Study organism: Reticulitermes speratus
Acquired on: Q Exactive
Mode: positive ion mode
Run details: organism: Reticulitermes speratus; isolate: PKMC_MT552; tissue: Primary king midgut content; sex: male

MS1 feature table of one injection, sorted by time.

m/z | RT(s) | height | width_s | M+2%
851.6231 | 2206 | 2.3e4 | 25 | -
872.5723 | 2208 | 9.7e4 | 14 | -
878.5873 | 2208 | 8.1e4 | 12 | -
910.5254 | 2208 | 6.3e4 | 10 | -
413.7852 | 2208 | 5.8e4 | 12 | -
759.5746 | 2208 | 5.4e4 | 10 | -
379.0977 | 2208 | 2.7e4 | 16 | -
714.5886 | 2208 | 2.4e4 | 45 | -
249.1546 | 2208 | 2.4e4 | 77 | -
254.2114 | 2208 | 2.4e4 | 28 | -
377.0185 | 2208 | 2.2e4 | 85 | -
664.4572 | 2208 | 2.1e4 | 31 | -
788.5425 | 2210 | 4.6e4 | 21 | -
422.2899 | 2210 | 3.2e4 | 20 | -
581.4335 | 2210 | 3.0e4 | 8 | -
718.5947 | 2210 | 2.7e4 | 10 | -
345.9394 | 2210 | 2.5e4 | 89 | -
584.5613 | 2210 | 2.5e4 | 8 | -
756.6347 | 2212 | 6.7e4 | 43 | -
772.5218 | 2212 | 6.5e4 | 10 | -
768.6362 | 2212 | 4.9e4 | 26 | -
858.6678 | 2212 | 3.8e4 | 49 | -
788.4982 | 2214 | 6.5e4 | 10 | -
812.5119 | 2214 | 4.4e4 | 10 | -
877.6381 | 2214 | 4.1e4 | 47 | -
879.5938 | 2214 | 4.0e4 | 24 | -
827.6427 | 2214 | 3.1e4 | 25 | -
409.2034 | 2214 | 3.1e4 | 67 | -
714.5530 | 2214 | 3.0e4 | 27 | -
239.1641 | 2214 | 2.3e4 | 31 | -
555.3536 | 2214 | 2.1e4 | 15 | -
863.5891 | 2216 | 9.5e4 | 26 | -
893.6127 | 2216 | 9.4e4 | 51 | -
768.5526 | 2216 | 7.7e4 | 10 | -
870.6877 | 2216 | 4.8e4 | 30 | -
847.6193 | 2216 | 3.5e4 | 49 | -
902.7211 | 2216 | 3.3e4 | 14 | -
720.5540 | 2216 | 3.0e4 | 12 | -
226.1590 | 2216 | 2.7e4 | 31 | -
605.5094 | 2216 | 2.6e4 | 49 | -
229.1434 | 2216 | 2.4e4 | 90 | -
428.3817 | 2216 | 2.2e4 | 154 | -
792.5316 | 2219 | 6.0e4 | 10 | -
441.2978 | 2219 | 6.0e4 | 12 | -
457.2718 | 2219 | 5.7e4 | 16 | -
905.6692 | 2219 | 4.0e4 | 16 | -
423.7770 | 2219 | 3.6e4 | 27 | -
589.5358 | 2219 | 3.4e4 | 14 | -
476.3067 | 2219 | 2.5e4 | 75 | -
323.9571 | 2219 | 2.3e4 | 153 | -
769.6376 | 2219 | 2.3e4 | 16 | -
230.1237 | 2219 | 2.2e4 | 123 | -
900.7149 | 2221 | 9.9e4 | 51 | -
700.5737 | 2221 | 3.4e4 | 47 | -
241.1798 | 2221 | 2.8e4 | 50 | -
812.5788 | 2223 | 8.8e4 | 19 | -
741.5639 | 2223 | 4.7e4 | 27 | -
726.6179 | 2223 | 4.0e4 | 33 | -
859.6714 | 2223 | 3.1e4 | 10 | -
755.6217 | 2223 | 2.8e4 | 10 | -
371.9792 | 2223 | 2.1e4 | 12 | -
634.5413 | 2225 | 6.1e4 | 18 | -
724.6448 | 2225 | 6.0e4 | 10 | -
891.3348 | 2225 | 4.4e4 | 8 | -
746.5408 | 2225 | 4.0e4 | 12 | -
655.4705 | 2225 | 4.0e4 | 10 | -
784.6666 | 2225 | 2.6e4 | 14 | -
716.5596 | 2227 | 7.1e4 | 31 | -
796.6067 | 2227 | 3.8e4 | 18 | -
692.6555 | 2227 | 3.1e4 | 8 | -
343.1642 | 2227 | 2.7e4 | 111 | -
796.6664 | 2227 | 2.6e4 | 16 | -
604.5069 | 2229 | 6.9e4 | 22 | -
868.6004 | 2229 | 2.3e4 | 16 | -
572.5249 | 2231 | 8.0e4 | 12 | -
688.5726 | 2231 | 7.1e4 | 10 | -
577.4803 | 2231 | 6.3e4 | 10 | -
709.5020 | 2231 | 6.3e4 | 8 | -
588.5327 | 2231 | 5.9e4 | 23 | -
753.6362 | 2231 | 4.9e4 | 14 | -
890.6126 | 2231 | 4.5e4 | 24 | -
728.6051 | 2231 | 3.5e4 | 39 | -
337.1960 | 2231 | 3.2e4 | 32 | -
819.5962 | 2232 | 1.0e5 | 24 | -
895.6248 | 2232 | 5.2e4 | 14 | -
875.7016 | 2232 | 5.1e4 | 39 | -
849.5857 | 2232 | 3.8e4 | 48 | -
774.5659 | 2232 | 3.2e4 | 27 | -
392.9939 | 2232 | 3.0e4 | 41 | -
304.2625 | 2232 | 2.8e4 | 22 | -
446.1206 | 2232 | 2.8e4 | 82 | -
879.6514 | 2232 | 2.4e4 | 10 | -
255.1590 | 2232 | 2.2e4 | 66 | -
828.6568 | 2235 | 9.1e4 | 18 | -
852.5045 | 2235 | 9.0e4 | 12 | -
845.4909 | 2235 | 6.9e4 | 10 | -
868.4786 | 2235 | 6.7e4 | 12 | -
822.4824 | 2235 | 6.5e4 | 14 | -
605.5508 | 2235 | 6.0e4 | 12 | -
894.6163 | 2235 | 5.1e4 | 16 | -
